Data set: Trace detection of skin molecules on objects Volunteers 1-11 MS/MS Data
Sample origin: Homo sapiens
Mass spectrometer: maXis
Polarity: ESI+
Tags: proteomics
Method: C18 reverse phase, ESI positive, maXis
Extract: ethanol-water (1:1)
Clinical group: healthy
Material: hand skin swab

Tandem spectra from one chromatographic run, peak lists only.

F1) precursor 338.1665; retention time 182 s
Product m/z & norm. int. \\
89.0643 & 0.335 \\
120.0774 & 0.243 \\
143.1149 & 0.249 \\
173.1349 & 0.200 \\
189.0943 & 0.227 \\
208.1376 & 0.216 \\
213.0963 & 0.168 \\
225.0378 & 0.222 \\
231.1896 & 0.216 \\
267.0530 & 0.205 \\
273.0569 & 0.222 \\
302.9931 & 0.346 \\
318.6692 & 0.286 \\
327.1643 & 0.260 \\
327.6574 & 0.378 \\
331.2167 & 0.243 \\
335.6583 & 0.162 \\
338.1665 & 1.000 \\

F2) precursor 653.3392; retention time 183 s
Product m/z & norm. int. \\
182.0827 & 0.104 \\
336.8110 & 0.083 \\
342.9710 & 0.095 \\
385.2027 & 0.102 \\
469.8365 & 0.082 \\
470.2591 & 0.068 \\
470.8458 & 0.070 \\
501.1658 & 0.093 \\
517.1373 & 0.097 \\
523.2884 & 0.068 \\
536.3076 & 0.087 \\
541.0760 & 0.072 \\
574.2879 & 0.093 \\
624.0710 & 0.083 \\
629.0543 & 0.072 \\
648.3500 & 0.108 \\
650.8542 & 0.091 \\
653.3345 & 1.000 \\

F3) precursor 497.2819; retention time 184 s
Product m/z & norm. int. \\
77.0039 & 0.200 \\
103.0190 & 0.265 \\
121.0326 & 0.214 \\
123.0312 & 0.106 \\
145.0661 & 0.291 \\
147.0480 & 1.000 \\
148.0477 & 0.257 \\
165.0585 & 0.157 \\
189.0952 & 0.196 \\
191.0740 & 0.513 \\
192.0750 & 0.157 \\
233.1198 & 0.159 \\
235.0987 & 0.120 \\
235.1714 & 0.126 \\
237.1090 & 0.193 \\
441.1208 & 0.128 \\
460.2251 & 0.104 \\
495.2678 & 0.208 \\

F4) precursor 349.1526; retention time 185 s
Product m/z & norm. int. \\
111.0428 & 0.213 \\
133.0875 & 0.205 \\
173.0723 & 0.182 \\
205.1017 & 0.174 \\
233.0765 & 0.233 \\
277.0417 & 0.186 \\
302.8930 & 0.174 \\
304.7962 & 0.190 \\
315.0866 & 0.182 \\
318.1653 & 0.461 \\
323.1301 & 0.205 \\
326.1450 & 1.000 \\
326.6557 & 0.198 \\
327.1590 & 0.244 \\
331.1229 & 0.190 \\
338.2104 & 0.264 \\
347.3088 & 0.202 \\
349.1578 & 0.190 \\

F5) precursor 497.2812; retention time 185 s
Product m/z & norm. int. \\
95.0148 & 0.130 \\
99.9690 & 0.116 \\
103.0212 & 0.264 \\
145.0656 & 0.356 \\
146.0700 & 0.206 \\
146.8506 & 0.197 \\
147.0477 & 1.000 \\
148.0491 & 0.234 \\
149.0472 & 0.125 \\
161.1151 & 0.190 \\
189.0908 & 0.236 \\
191.0741 & 0.479 \\
192.0761 & 0.188 \\
235.0991 & 0.470 \\
236.1117 & 0.125 \\
277.1739 & 0.155 \\
441.9855 & 0.123 \\
478.2497 & 0.118 \\

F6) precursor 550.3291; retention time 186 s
Product m/z & norm. int. \\
103.0408 & 0.237 \\
145.0650 & 0.583 \\
147.0465 & 1.000 \\
165.0646 & 0.294 \\
189.0423 & 0.258 \\
191.0734 & 0.402 \\
235.0979 & 0.361 \\
267.1611 & 0.263 \\
277.1408 & 0.253 \\
309.2287 & 0.294 \\
323.1369 & 0.283 \\
497.2713 & 0.907 \\
498.2807 & 0.340 \\
498.5107 & 0.253 \\
498.6973 & 0.273 \\
520.5162 & 0.289 \\
537.2637 & 0.376 \\
550.3264 & 0.861 \\

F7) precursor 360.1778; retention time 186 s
Product m/z & norm. int. \\
106.0483 & 0.114 \\
123.1215 & 0.149 \\
143.0982 & 0.120 \\
181.0535 & 0.149 \\
216.1323 & 0.149 \\
270.1758 & 0.137 \\
284.0369 & 0.155 \\
293.1693 & 0.152 \\
299.1487 & 0.117 \\
317.2081 & 0.117 \\
320.8813 & 0.131 \\
326.1435 & 0.140 \\
340.1404 & 0.120 \\
341.2821 & 0.105 \\
342.1866 & 0.128 \\
357.7156 & 0.134 \\
358.2120 & 0.102 \\
360.1761 & 1.000 \\

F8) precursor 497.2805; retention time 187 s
Product m/z & norm. int. \\
77.0162 & 0.171 \\
95.0206 & 0.178 \\
145.0318 & 0.191 \\
145.0919 & 0.235 \\
147.0479 & 1.000 \\
148.0726 & 0.174 \\
175.1032 & 0.178 \\
189.0928 & 0.174 \\
191.0759 & 0.423 \\
192.0744 & 0.195 \\
205.0473 & 0.178 \\
420.1920 & 0.195 \\
442.0397 & 0.168 \\
461.3815 & 0.178 \\
463.8755 & 0.205 \\
467.7473 & 0.191 \\
494.8743 & 0.232 \\
495.2762 & 0.255 \\

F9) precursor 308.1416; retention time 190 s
Product m/z & norm. int. \\
158.9931 & 0.096 \\
168.0463 & 0.142 \\
177.0570 & 0.150 \\
181.0990 & 0.107 \\
183.0770 & 0.120 \\
189.0435 & 0.100 \\
190.0622 & 0.131 \\
196.0841 & 0.113 \\
227.0563 & 0.148 \\
230.9915 & 0.187 \\
233.0684 & 0.113 \\
240.1042 & 0.142 \\
245.0581 & 0.100 \\
256.0960 & 0.139 \\
267.0466 & 0.096 \\
278.1118 & 0.118 \\
299.1296 & 0.196 \\
308.1391 & 1.000 \\

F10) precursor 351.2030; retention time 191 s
Product m/z & norm. int. \\
89.0609 & 0.661 \\
133.0849 & 0.421 \\
140.0574 & 0.139 \\
144.0767 & 0.440 \\
166.0899 & 0.253 \\
173.0801 & 0.280 \\
175.1034 & 0.141 \\
177.1130 & 0.179 \\
186.0817 & 0.141 \\
188.1039 & 1.000 \\
203.9469 & 0.133 \\
210.1164 & 0.261 \\
254.1466 & 0.133 \\
287.0888 & 0.149 \\
287.1629 & 0.136 \\
310.0901 & 0.304 \\
349.1608 & 0.253 \\
351.1980 & 0.200 \\

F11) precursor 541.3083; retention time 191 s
Product m/z & norm. int. \\
77.0051 & 0.118 \\
103.0208 & 0.184 \\
117.0897 & 0.245 \\
121.0270 & 0.127 \\
145.0677 & 0.263 \\
146.0709 & 0.129 \\
147.0480 & 1.000 \\
148.0497 & 0.210 \\
165.0536 & 0.171 \\
191.0725 & 0.394 \\
192.0727 & 0.149 \\
193.0735 & 0.199 \\
235.0990 & 0.256 \\
329.9874 & 0.125 \\
369.9764 & 0.123 \\
455.2635 & 0.138 \\
480.5100 & 0.129 \\
541.3019 & 0.138 \\

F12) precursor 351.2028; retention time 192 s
Product m/z & norm. int. \\
89.0587 & 0.443 \\
124.9846 & 0.263 \\
133.0875 & 0.660 \\
144.0780 & 0.541 \\
159.1714 & 0.278 \\
166.0908 & 0.552 \\
177.1116 & 0.263 \\
196.9862 & 0.273 \\
197.1006 & 0.268 \\
210.1166 & 1.000 \\
222.1474 & 0.263 \\
232.1253 & 0.649 \\
247.0667 & 0.325 \\
254.1539 & 0.263 \\
255.1472 & 0.294 \\
310.0846 & 0.268 \\
348.8414 & 0.320 \\
351.2013 & 0.423 \\

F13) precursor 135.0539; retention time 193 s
Product m/z & norm. int. \\
97.9924 & 0.236 \\
106.9948 & 0.231 \\
107.0812 & 0.151 \\
115.9681 & 0.212 \\
135.0528 & 1.000 \\

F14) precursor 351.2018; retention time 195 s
Product m/z & norm. int. \\
116.9812 & 0.348 \\
135.0588 & 0.478 \\
155.0928 & 0.341 \\
166.0953 & 0.398 \\
188.1003 & 0.398 \\
218.0967 & 1.000 \\
227.0535 & 0.312 \\
239.1654 & 0.355 \\
251.0750 & 0.290 \\
251.2105 & 0.413 \\
256.0916 & 0.355 \\
262.1198 & 0.471 \\
270.0061 & 0.290 \\
285.1276 & 0.312 \\
318.6589 & 0.377 \\
326.1762 & 0.312 \\
343.1627 & 0.449 \\
349.1943 & 0.580 \\

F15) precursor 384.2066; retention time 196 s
Product m/z & norm. int. \\
89.0607 & 0.019 \\
124.0813 & 0.020 \\
133.0898 & 0.018 \\
166.0885 & 0.026 \\
183.0932 & 0.018 \\
210.1137 & 0.018 \\
233.0768 & 0.022 \\
284.1378 & 0.024 \\
355.1436 & 0.019 \\
359.6706 & 0.018 \\
363.1567 & 0.024 \\
373.2137 & 0.021 \\
373.7235 & 0.019 \\
381.6899 & 0.043 \\
382.1851 & 0.031 \\
382.2199 & 0.020 \\
382.6975 & 0.025 \\
384.2044 & 1.000 \\

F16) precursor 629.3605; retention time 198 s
Product m/z & norm. int. \\
103.0175 & 0.221 \\
120.0864 & 0.116 \\
121.0319 & 0.102 \\
145.0654 & 0.287 \\
147.0472 & 1.000 \\
148.0456 & 0.147 \\
149.0425 & 0.173 \\
153.8840 & 0.106 \\
189.0914 & 0.133 \\
191.0731 & 0.335 \\
192.0782 & 0.104 \\
233.1143 & 0.151 \\
235.0988 & 0.219 \\
276.2811 & 0.104 \\
279.1256 & 0.141 \\
627.2155 & 0.108 \\
627.3590 & 0.122 \\
629.3550 & 0.335 \\

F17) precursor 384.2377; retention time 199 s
Product m/z & norm. int. \\
80.0553 & 0.208 \\
89.0591 & 0.746 \\
90.0684 & 0.142 \\
102.0668 & 0.321 \\
124.0812 & 0.168 \\
133.0859 & 1.000 \\
134.0667 & 0.144 \\
146.1000 & 0.152 \\
155.0983 & 0.300 \\
164.1045 & 0.171 \\
177.1089 & 0.842 \\
178.1139 & 0.147 \\
221.1371 & 0.144 \\
223.8343 & 0.147 \\
265.1641 & 0.184 \\
283.1730 & 0.155 \\
293.0777 & 0.158 \\
371.2348 & 0.144 \\

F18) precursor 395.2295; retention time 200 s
Product m/z & norm. int. \\
89.0595 & 0.858 \\
124.0789 & 0.264 \\
133.0847 & 0.387 \\
144.0768 & 0.519 \\
166.0898 & 0.698 \\
166.1964 & 0.264 \\
173.0826 & 0.269 \\
175.0959 & 0.278 \\
177.1121 & 0.698 \\
188.1018 & 1.000 \\
210.1189 & 0.660 \\
232.1341 & 0.255 \\
241.1161 & 0.255 \\
244.1583 & 0.274 \\
254.1415 & 0.486 \\
358.3965 & 0.283 \\
393.1552 & 0.288 \\
395.2255 & 0.604 \\

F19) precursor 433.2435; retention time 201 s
Product m/z & norm. int. \\
89.0606 & 0.073 \\
117.0908 & 0.090 \\
174.0678 & 0.108 \\
177.1171 & 0.078 \\
181.0535 & 0.076 \\
219.8911 & 0.078 \\
253.0830 & 0.078 \\
302.2008 & 0.070 \\
314.8498 & 0.073 \\
360.9236 & 0.065 \\
367.1011 & 0.118 \\
376.1532 & 0.086 \\
391.2029 & 0.124 \\
403.8509 & 0.091 \\
408.4925 & 0.076 \\
414.1884 & 0.086 \\
429.7285 & 0.113 \\
433.2413 & 1.000 \\

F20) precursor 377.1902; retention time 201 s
Product m/z & norm. int. \\
89.0588 & 0.020 \\
147.0567 & 0.024 \\
161.0993 & 0.028 \\
166.0868 & 0.042 \\
178.1219 & 0.021 \\
216.1179 & 0.026 \\
222.8297 & 0.030 \\
233.8526 & 0.026 \\
243.1210 & 0.023 \\
263.1319 & 0.024 \\
295.1208 & 0.026 \\
298.1558 & 0.021 \\
299.1801 & 0.021 \\
304.6783 & 0.023 \\
348.6928 & 0.021 \\
374.6758 & 0.027 \\
375.2015 & 0.023 \\
377.1881 & 1.000 \\

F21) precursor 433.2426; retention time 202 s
Product m/z & norm. int. \\
232.1343 & 0.145 \\
249.1474 & 0.121 \\
283.1496 & 0.128 \\
332.9713 & 0.152 \\
391.1968 & 0.124 \\
398.6878 & 0.131 \\
399.2006 & 0.161 \\
399.2284 & 0.150 \\
407.1900 & 0.128 \\
410.1944 & 0.245 \\
410.2000 & 0.219 \\
410.6950 & 0.133 \\
411.1907 & 0.157 \\
414.1927 & 0.143 \\
416.4219 & 0.124 \\
418.3112 & 0.121 \\
430.2941 & 0.150 \\
433.2430 & 1.000 \\

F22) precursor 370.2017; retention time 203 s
Product m/z & norm. int. \\
89.0576 & 0.450 \\
103.0184 & 0.322 \\
121.0348 & 0.339 \\
133.0860 & 1.000 \\
145.0679 & 0.430 \\
147.0472 & 0.818 \\
149.0406 & 0.442 \\
155.0968 & 0.475 \\
161.0871 & 0.314 \\
177.1096 & 0.413 \\
189.0931 & 0.682 \\
191.0737 & 0.988 \\
194.0909 & 0.611 \\
216.1106 & 0.388 \\
233.1171 & 0.380 \\
235.0950 & 0.405 \\
236.0933 & 0.310 \\
261.1192 & 0.368 \\

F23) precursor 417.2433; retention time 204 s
Product m/z & norm. int. \\
133.0842 & 0.630 \\
166.0902 & 1.000 \\
188.1046 & 0.571 \\
189.1136 & 0.326 \\
199.1048 & 0.261 \\
210.1167 & 0.587 \\
220.1243 & 0.261 \\
233.0928 & 0.261 \\
235.1042 & 0.277 \\
235.1438 & 0.266 \\
254.1447 & 0.462 \\
264.9804 & 0.326 \\
276.1519 & 0.261 \\
298.1728 & 0.283 \\
347.8686 & 0.283 \\
377.1956 & 0.304 \\
382.1055 & 0.293 \\
415.2261 & 0.310 \\

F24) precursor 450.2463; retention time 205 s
Product m/z & norm. int. \\
115.0488 & 0.035 \\
166.0900 & 0.035 \\
197.0864 & 0.042 \\
221.1434 & 0.064 \\
254.1440 & 0.037 \\
361.3658 & 0.036 \\
373.1389 & 0.036 \\
407.1912 & 0.046 \\
417.2335 & 0.039 \\
429.1515 & 0.038 \\
435.8729 & 0.038 \\
439.7617 & 0.070 \\
440.2562 & 0.036 \\
447.6862 & 0.036 \\
447.7316 & 0.046 \\
448.2382 & 0.056 \\
448.7351 & 0.039 \\
450.2451 & 1.000 \\

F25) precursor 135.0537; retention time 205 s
Product m/z & norm. int. \\
91.8353 & 0.374 \\
111.0292 & 0.409 \\
135.0542 & 1.000 \\

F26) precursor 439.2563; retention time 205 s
Product m/z & norm. int. \\
89.0583 & 0.835 \\
133.0860 & 1.000 \\
134.0919 & 0.431 \\
144.0782 & 0.405 \\
166.0893 & 0.629 \\
175.0950 & 0.449 \\
177.1103 & 0.315 \\
188.1052 & 0.344 \\
199.1215 & 0.266 \\
210.1194 & 0.382 \\
232.1297 & 0.255 \\
254.1453 & 0.435 \\
276.1528 & 0.360 \\
291.0788 & 0.229 \\
398.1699 & 0.344 \\
415.2131 & 0.427 \\
418.1765 & 0.217 \\
439.2539 & 0.356 \\

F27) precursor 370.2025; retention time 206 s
Product m/z & norm. int. \\
89.0593 & 0.302 \\
139.0739 & 0.283 \\
145.0670 & 0.458 \\
147.0466 & 1.000 \\
155.1016 & 0.288 \\
173.0747 & 0.472 \\
174.0757 & 0.340 \\
177.1178 & 0.278 \\
189.0970 & 0.302 \\
191.0693 & 0.448 \\
194.0920 & 0.292 \\
195.0944 & 0.288 \\
217.0952 & 0.387 \\
235.0973 & 0.429 \\
238.1203 & 0.623 \\
248.1160 & 0.278 \\
305.1640 & 0.330 \\
326.1685 & 0.297 \\

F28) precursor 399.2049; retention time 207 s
Product m/z & norm. int. \\
89.0582 & 0.289 \\
102.0683 & 0.278 \\
124.0798 & 0.389 \\
133.0865 & 0.411 \\
155.1001 & 0.418 \\
164.0992 & 0.281 \\
168.1133 & 0.244 \\
177.1104 & 0.330 \\
183.1092 & 0.274 \\
188.1077 & 0.256 \\
199.1326 & 0.493 \\
205.1100 & 0.248 \\
221.1390 & 0.374 \\
243.1486 & 0.230 \\
260.1369 & 0.315 \\
261.1255 & 0.222 \\
392.7153 & 0.233 \\
399.2021 & 1.000 \\

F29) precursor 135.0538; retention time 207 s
Product m/z & norm. int. \\
92.2990 & 0.114 \\
135.0522 & 1.000 \\

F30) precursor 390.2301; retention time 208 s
Product m/z & norm. int. \\
80.0529 & 0.775 \\
102.0669 & 0.381 \\
117.0887 & 0.259 \\
124.0800 & 0.344 \\
133.0848 & 0.401 \\
145.0692 & 0.286 \\
147.0479 & 1.000 \\
155.0963 & 0.435 \\
182.0780 & 0.347 \\
183.1019 & 0.364 \\
191.0734 & 0.446 \\
217.0999 & 0.296 \\
226.1029 & 0.333 \\
227.1288 & 0.483 \\
235.0994 & 0.269 \\
238.1225 & 0.779 \\
249.1403 & 0.306 \\
277.1419 & 0.292 \\

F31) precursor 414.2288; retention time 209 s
Product m/z & norm. int. \\
89.0619 & 0.439 \\
133.0837 & 0.509 \\
145.0673 & 0.383 \\
147.0471 & 0.881 \\
148.0437 & 0.342 \\
177.1111 & 0.282 \\
183.0985 & 0.413 \\
191.0682 & 0.394 \\
194.0916 & 0.736 \\
199.0927 & 0.312 \\
204.0886 & 0.632 \\
205.1175 & 0.416 \\
216.1071 & 0.565 \\
235.0982 & 0.416 \\
238.1208 & 1.000 \\
260.1482 & 0.349 \\
399.1447 & 0.271 \\
414.2262 & 0.413 \\

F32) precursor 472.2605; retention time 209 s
Product m/z & norm. int. \\
89.0569 & 0.100 \\
133.0897 & 0.104 \\
155.0981 & 0.080 \\
166.0900 & 0.109 \\
174.0811 & 0.073 \\
221.1458 & 0.081 \\
254.1473 & 0.113 \\
312.3775 & 0.074 \\
360.0703 & 0.070 \\
442.2001 & 0.107 \\
442.7094 & 0.085 \\
449.2448 & 0.068 \\
451.2044 & 0.204 \\
451.7107 & 0.102 \\
452.2131 & 0.076 \\
461.2410 & 0.074 \\
469.7716 & 0.081 \\
472.2555 & 1.000 \\

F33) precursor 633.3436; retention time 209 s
Product m/z & norm. int. \\
131.0669 & 0.075 \\
133.0867 & 0.068 \\
189.0424 & 0.086 \\
221.1464 & 0.071 \\
287.1527 & 0.071 \\
381.1768 & 0.075 \\
410.2231 & 0.085 \\
416.2552 & 0.069 \\
417.9653 & 0.083 \\
519.4643 & 0.069 \\
622.3491 & 0.123 \\
623.3365 & 0.138 \\
626.7515 & 0.083 \\
630.3305 & 0.089 \\
630.8297 & 0.074 \\
630.9210 & 0.072 \\
631.3243 & 0.109 \\
633.3430 & 1.000 \\

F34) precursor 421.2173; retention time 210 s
Product m/z & norm. int. \\
89.0577 & 0.145 \\
133.0828 & 0.220 \\
139.0846 & 0.178 \\
144.0769 & 0.217 \\
147.0477 & 0.468 \\
148.0486 & 0.145 \\
151.0376 & 0.142 \\
155.0950 & 0.163 \\
177.1108 & 0.209 \\
210.1161 & 0.150 \\
221.1466 & 0.147 \\
233.1215 & 0.165 \\
235.1018 & 0.196 \\
243.1500 & 0.220 \\
255.1534 & 0.145 \\
278.1118 & 0.152 \\
392.7311 & 0.178 \\
421.2140 & 1.000 \\

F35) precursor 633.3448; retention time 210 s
Product m/z & norm. int. \\
89.0587 & 0.426 \\
95.0478 & 0.469 \\
133.0873 & 0.895 \\
134.0920 & 0.487 \\
162.0877 & 0.539 \\
171.0322 & 0.409 \\
177.1118 & 1.000 \\
195.1266 & 0.469 \\
277.0912 & 0.443 \\
316.6806 & 0.452 \\
331.1625 & 0.417 \\
481.2600 & 0.443 \\
497.8805 & 0.530 \\
501.2946 & 0.452 \\
547.3112 & 0.443 \\
626.6866 & 0.469 \\
630.8207 & 0.826 \\
631.3361 & 0.443 \\

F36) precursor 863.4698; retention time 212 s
Product m/z & norm. int. \\
131.0714 & 0.069 \\
299.1385 & 0.076 \\
322.6903 & 0.085 \\
489.2557 & 0.078 \\
567.8428 & 0.096 \\
570.3527 & 0.083 \\
613.0450 & 0.085 \\
628.1664 & 0.096 \\
652.1992 & 0.083 \\
712.6345 & 0.089 \\
741.3929 & 0.091 \\
754.6926 & 0.105 \\
762.5645 & 0.083 \\
842.5937 & 0.089 \\
846.4493 & 0.101 \\
860.9590 & 0.071 \\
861.4143 & 0.075 \\
863.4639 & 1.000 \\

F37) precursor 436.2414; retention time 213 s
Product m/z & norm. int. \\
89.0582 & 0.491 \\
103.0206 & 0.509 \\
133.0849 & 0.913 \\
147.0482 & 1.000 \\
148.0486 & 0.553 \\
155.0999 & 0.460 \\
166.0849 & 0.373 \\
182.0746 & 0.677 \\
194.0953 & 0.876 \\
195.0813 & 0.609 \\
216.1036 & 0.373 \\
225.1095 & 0.379 \\
238.1226 & 0.888 \\
239.1068 & 0.571 \\
279.1543 & 0.503 \\
282.1443 & 0.410 \\
305.1469 & 0.503 \\
363.2095 & 0.373 \\

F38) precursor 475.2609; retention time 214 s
Product m/z & norm. int. \\
86.0965 & 0.399 \\
87.0468 & 0.166 \\
177.1118 & 0.184 \\
198.1320 & 0.140 \\
199.0892 & 0.399 \\
257.1352 & 0.205 \\
265.1680 & 0.168 \\
288.1240 & 0.140 \\
295.1785 & 0.163 \\
356.1308 & 0.140 \\
389.2058 & 0.145 \\
416.2364 & 0.140 \\
457.2939 & 0.181 \\
462.2023 & 0.161 \\
469.2555 & 0.223 \\
472.9234 & 0.155 \\
473.2473 & 0.168 \\
475.2607 & 1.000 \\

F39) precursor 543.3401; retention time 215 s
Product m/z & norm. int. \\
89.0591 & 0.411 \\
103.0408 & 0.309 \\
128.9894 & 0.274 \\
129.0934 & 0.371 \\
133.0875 & 0.503 \\
169.0248 & 0.286 \\
177.1090 & 1.000 \\
251.1314 & 0.297 \\
367.0706 & 0.257 \\
399.0292 & 0.257 \\
449.2909 & 0.297 \\
451.7816 & 0.263 \\
474.9194 & 0.251 \\
486.9310 & 0.326 \\
498.5063 & 0.309 \\
507.4987 & 0.469 \\
519.0199 & 0.292 \\
540.7932 & 0.280 \\

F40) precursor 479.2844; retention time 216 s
Product m/z & norm. int. \\
87.0413 & 0.194 \\
89.0623 & 0.370 \\
118.0549 & 0.246 \\
147.0473 & 0.430 \\
172.0872 & 0.208 \\
173.0738 & 0.208 \\
189.0964 & 0.370 \\
191.0755 & 0.391 \\
194.0881 & 0.211 \\
204.0832 & 0.197 \\
226.1073 & 0.338 \\
238.1188 & 0.211 \\
241.0421 & 0.239 \\
261.1256 & 0.215 \\
277.1442 & 0.190 \\
279.1224 & 0.222 \\
304.1511 & 0.201 \\
479.2816 & 1.000 \\

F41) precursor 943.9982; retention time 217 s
Product m/z & norm. int. \\
119.0121 & 0.364 \\
311.0435 & 0.279 \\
367.0026 & 0.426 \\
371.1483 & 0.248 \\
504.1358 & 0.209 \\
551.1899 & 0.209 \\
615.6979 & 0.326 \\
722.0264 & 0.271 \\
733.6806 & 0.240 \\
767.6540 & 0.310 \\
794.5172 & 0.225 \\
825.8840 & 0.194 \\
828.7157 & 0.481 \\
847.6653 & 0.240 \\
854.7386 & 0.202 \\
924.1661 & 0.279 \\
934.0416 & 0.434 \\
943.9889 & 1.000 \\

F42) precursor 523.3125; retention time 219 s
Product m/z & norm. int. \\
140.0717 & 0.068 \\
150.9646 & 0.068 \\
199.0939 & 0.066 \\
210.8526 & 0.096 \\
249.1125 & 0.108 \\
265.1556 & 0.090 \\
271.9347 & 0.087 \\
413.8855 & 0.069 \\
478.5551 & 0.066 \\
487.2481 & 0.069 \\
498.2320 & 0.072 \\
501.2598 & 0.081 \\
503.6003 & 0.086 \\
508.9570 & 0.107 \\
509.2604 & 0.065 \\
517.2328 & 0.072 \\
521.2404 & 0.071 \\
523.3085 & 1.000 \\

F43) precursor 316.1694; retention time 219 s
Product m/z & norm. int. \\
89.0589 & 0.268 \\
111.0693 & 0.317 \\
135.1190 & 0.239 \\
173.1118 & 0.296 \\
189.0236 & 0.246 \\
198.0177 & 0.085 \\
218.1520 & 0.218 \\
255.1220 & 0.246 \\
256.0600 & 0.338 \\
260.9332 & 0.373 \\
263.1096 & 0.268 \\
271.1121 & 0.303 \\
286.0353 & 0.260 \\
289.1789 & 0.268 \\
314.1627 & 0.338 \\
316.1697 & 1.000 \\

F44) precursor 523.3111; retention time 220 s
Product m/z & norm. int. \\
87.0432 & 0.121 \\
106.9371 & 0.142 \\
113.0566 & 0.139 \\
121.0362 & 0.139 \\
147.0493 & 0.126 \\
194.0882 & 0.147 \\
216.1120 & 0.126 \\
226.1000 & 0.242 \\
250.1362 & 0.144 \\
260.1356 & 0.160 \\
271.1478 & 0.170 \\
372.9088 & 0.139 \\
418.2990 & 0.129 \\
508.5930 & 0.124 \\
508.9160 & 0.129 \\
509.2615 & 0.167 \\
519.3104 & 0.124 \\
523.3080 & 1.000 \\

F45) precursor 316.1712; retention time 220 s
Product m/z & norm. int. \\
102.0660 & 0.701 \\
107.0462 & 0.493 \\
124.0835 & 0.985 \\
129.0890 & 0.686 \\
133.0852 & 0.746 \\
155.0987 & 0.701 \\
159.9980 & 0.448 \\
175.0929 & 0.731 \\
182.9990 & 0.433 \\
201.0037 & 0.612 \\
201.0855 & 0.657 \\
218.9191 & 0.537 \\
220.0240 & 0.537 \\
235.1317 & 0.507 \\
241.0947 & 0.731 \\
248.9365 & 0.731 \\
261.9170 & 1.000 \\
307.6781 & 0.806 \\

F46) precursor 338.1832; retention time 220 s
Product m/z & norm. int. \\
129.0536 & 0.061 \\
159.1162 & 0.043 \\
166.0927 & 0.074 \\
173.1089 & 0.043 \\
175.1008 & 0.081 \\
221.1140 & 0.036 \\
232.1282 & 0.067 \\
262.8932 & 0.072 \\
269.9113 & 0.065 \\
293.0743 & 0.043 \\
294.9499 & 0.065 \\
317.1198 & 0.040 \\
320.6679 & 0.051 \\
324.9703 & 0.061 \\
335.6877 & 0.036 \\
336.1434 & 0.045 \\
336.1826 & 0.041 \\
338.1801 & 1.000 \\

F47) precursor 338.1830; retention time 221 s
Product m/z & norm. int. \\
107.0500 & 0.742 \\
140.0642 & 0.603 \\
149.0203 & 0.690 \\
227.1638 & 0.517 \\
271.1439 & 0.431 \\
279.2302 & 0.914 \\
279.3000 & 0.362 \\
292.1040 & 0.638 \\
328.8965 & 1.000 \\

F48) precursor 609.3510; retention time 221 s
Product m/z & norm. int. \\
242.9227 & 0.061 \\
281.8285 & 0.089 \\
302.1796 & 0.069 \\
343.0991 & 0.071 \\
350.2051 & 0.061 \\
464.8736 & 0.077 \\
475.8120 & 0.068 \\
502.3318 & 0.062 \\
521.9777 & 0.106 \\
532.6049 & 0.072 \\
544.9260 & 0.081 \\
556.5899 & 0.093 \\
567.2917 & 0.064 \\
590.6251 & 0.066 \\
595.0997 & 0.084 \\
600.9312 & 0.064 \\
607.2163 & 0.071 \\
609.3444 & 1.000 \\

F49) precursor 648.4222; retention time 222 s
Product m/z & norm. int. \\
129.0864 & 0.344 \\
133.0844 & 0.454 \\
221.1253 & 0.395 \\
221.1460 & 0.403 \\
225.1031 & 0.311 \\
233.1044 & 0.395 \\
239.1494 & 0.344 \\
271.1046 & 0.403 \\
309.1793 & 0.353 \\
311.0776 & 0.311 \\
382.0464 & 0.412 \\
561.9283 & 0.353 \\
567.0695 & 0.403 \\
611.3082 & 0.563 \\
611.3372 & 0.647 \\
627.8911 & 0.344 \\
632.4094 & 0.479 \\
648.4181 & 1.000 \\

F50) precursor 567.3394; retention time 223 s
Product m/z & norm. int. \\
133.0879 & 0.080 \\
147.0145 & 0.083 \\
237.0504 & 0.098 \\
247.0944 & 0.075 \\
373.7267 & 0.082 \\
388.1626 & 0.082 \\
388.9232 & 0.085 \\
393.1313 & 0.098 \\
534.7969 & 0.093 \\
538.6120 & 0.085 \\
539.2307 & 0.079 \\
547.6301 & 0.097 \\
552.6062 & 0.146 \\
552.9645 & 0.106 \\
553.2685 & 0.105 \\
553.9611 & 0.090 \\
564.6669 & 0.088 \\
567.3345 & 1.000 \\

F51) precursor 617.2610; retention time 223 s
Product m/z & norm. int. \\
89.0567 & 0.418 \\
107.9657 & 0.482 \\
145.0796 & 0.573 \\
188.1000 & 0.573 \\
254.1438 & 0.773 \\
304.1884 & 0.455 \\
317.2008 & 0.400 \\
335.0935 & 0.354 \\
372.1059 & 0.446 \\
381.9728 & 0.436 \\
447.1810 & 0.400 \\
494.9332 & 0.364 \\
523.2647 & 0.364 \\
560.7930 & 0.400 \\
565.8912 & 0.409 \\
591.3024 & 0.455 \\
615.3658 & 0.364 \\
617.2570 & 1.000 \\

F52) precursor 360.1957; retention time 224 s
Product m/z & norm. int. \\
166.0900 & 0.080 \\
176.0732 & 0.066 \\
189.0370 & 0.058 \\
199.0963 & 0.052 \\
204.0832 & 0.052 \\
233.0775 & 0.051 \\
243.1960 & 0.053 \\
248.1337 & 0.062 \\
250.0799 & 0.072 \\
295.1001 & 0.072 \\
300.1989 & 0.053 \\
311.0677 & 0.072 \\
318.8930 & 0.053 \\
320.3865 & 0.074 \\
336.6649 & 0.066 \\
346.6529 & 0.062 \\
358.1812 & 0.053 \\
360.1925 & 1.000 \\

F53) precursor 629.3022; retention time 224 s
Product m/z & norm. int. \\
88.0481 & 0.221 \\
117.0909 & 0.162 \\
129.0912 & 0.180 \\
210.1493 & 0.243 \\
280.8316 & 0.177 \\
303.1525 & 0.158 \\
446.1559 & 0.165 \\
470.7635 & 0.151 \\
497.2772 & 0.169 \\
535.8053 & 0.154 \\
561.9670 & 0.169 \\
562.9764 & 0.165 \\
585.0856 & 0.162 \\
594.2860 & 0.177 \\
626.3487 & 0.691 \\
626.8408 & 0.688 \\
627.3352 & 0.162 \\
629.3019 & 1.000 \\

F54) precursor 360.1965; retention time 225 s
Product m/z & norm. int. \\
89.0700 & 0.079 \\
93.0765 & 0.101 \\
117.0350 & 0.079 \\
133.0861 & 0.124 \\
133.1265 & 0.069 \\
158.0417 & 0.081 \\
188.0184 & 0.071 \\
199.0852 & 0.069 \\
199.2143 & 0.073 \\
234.8786 & 0.069 \\
261.1450 & 0.069 \\
263.1382 & 0.062 \\
315.1395 & 0.075 \\
316.1890 & 0.073 \\
343.0815 & 0.060 \\
349.2104 & 0.097 \\
349.6998 & 0.107 \\
360.1934 & 1.000 \\

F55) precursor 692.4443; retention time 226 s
Product m/z & norm. int. \\
87.0451 & 0.413 \\
115.0425 & 0.404 \\
136.0753 & 0.422 \\
177.1172 & 0.440 \\
250.9047 & 0.349 \\
273.1130 & 0.385 \\
313.2042 & 0.367 \\
408.8547 & 0.468 \\
435.5120 & 0.349 \\
459.3124 & 0.358 \\
464.9175 & 0.358 \\
494.6596 & 0.440 \\
516.7437 & 0.413 \\
579.4659 & 0.385 \\
592.3677 & 0.495 \\
626.2787 & 0.587 \\
645.2745 & 0.358 \\
692.4357 & 1.000 \\

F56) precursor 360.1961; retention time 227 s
Product m/z & norm. int. \\
88.0500 & 0.138 \\
102.0662 & 0.170 \\
124.0834 & 0.060 \\
133.0852 & 0.302 \\
174.0968 & 0.107 \\
177.1092 & 0.167 \\
209.0454 & 0.160 \\
247.0697 & 0.126 \\
280.9850 & 0.060 \\
331.6587 & 0.041 \\
343.1956 & 0.123 \\
358.2160 & 0.097 \\
360.1963 & 1.000 \\

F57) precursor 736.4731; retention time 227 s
Product m/z & norm. int. \\
89.0587 & 0.506 \\
171.0556 & 0.517 \\
177.1097 & 0.586 \\
221.1405 & 0.540 \\
280.2354 & 0.598 \\
299.9613 & 0.494 \\
327.2113 & 0.529 \\
363.0618 & 0.494 \\
368.8029 & 0.621 \\
438.7929 & 0.517 \\
486.9709 & 0.517 \\
602.9282 & 0.483 \\
632.8109 & 0.586 \\
663.8569 & 0.563 \\
699.3720 & 0.712 \\
719.4479 & 0.529 \\
727.8572 & 0.586 \\
736.4692 & 1.000 \\

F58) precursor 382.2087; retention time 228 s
Product m/z & norm. int. \\
87.0450 & 0.025 \\
89.0587 & 0.040 \\
95.0497 & 0.026 \\
164.0941 & 0.023 \\
175.0900 & 0.022 \\
188.1137 & 0.025 \\
287.1491 & 0.022 \\
290.2581 & 0.022 \\
301.1505 & 0.022 \\
337.1172 & 0.025 \\
348.1540 & 0.023 \\
361.1842 & 0.045 \\
362.3872 & 0.028 \\
363.9184 & 0.023 \\
363.9943 & 0.026 \\
379.1949 & 0.025 \\
380.2041 & 0.036 \\
382.2067 & 1.000 \\

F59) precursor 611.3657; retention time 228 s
Product m/z & norm. int. \\
117.0865 & 0.166 \\
177.1120 & 0.187 \\
261.1222 & 0.212 \\
298.9148 & 0.194 \\
368.0886 & 0.180 \\
400.1025 & 0.162 \\
406.0961 & 0.219 \\
406.8419 & 0.216 \\
424.0822 & 0.198 \\
494.0489 & 0.216 \\
511.3321 & 0.191 \\
523.2877 & 0.166 \\
528.8255 & 0.209 \\
537.2975 & 0.169 \\
591.9825 & 0.230 \\
596.6248 & 0.187 \\
609.4716 & 0.173 \\
611.3622 & 1.000 \\

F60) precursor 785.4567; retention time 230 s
Product m/z & norm. int. \\
135.0495 & 0.048 \\
231.1293 & 0.049 \\
284.1510 & 0.055 \\
337.1979 & 0.059 \\
396.8553 & 0.053 \\
448.2295 & 0.043 \\
544.7739 & 0.046 \\
568.3359 & 0.042 \\
573.4205 & 0.048 \\
595.8483 & 0.054 \\
629.0391 & 0.053 \\
707.0865 & 0.048 \\
726.7094 & 0.046 \\
743.4141 & 0.091 \\
744.4099 & 0.041 \\
781.5135 & 0.044 \\
782.6426 & 0.088 \\
785.4512 & 1.000 \\
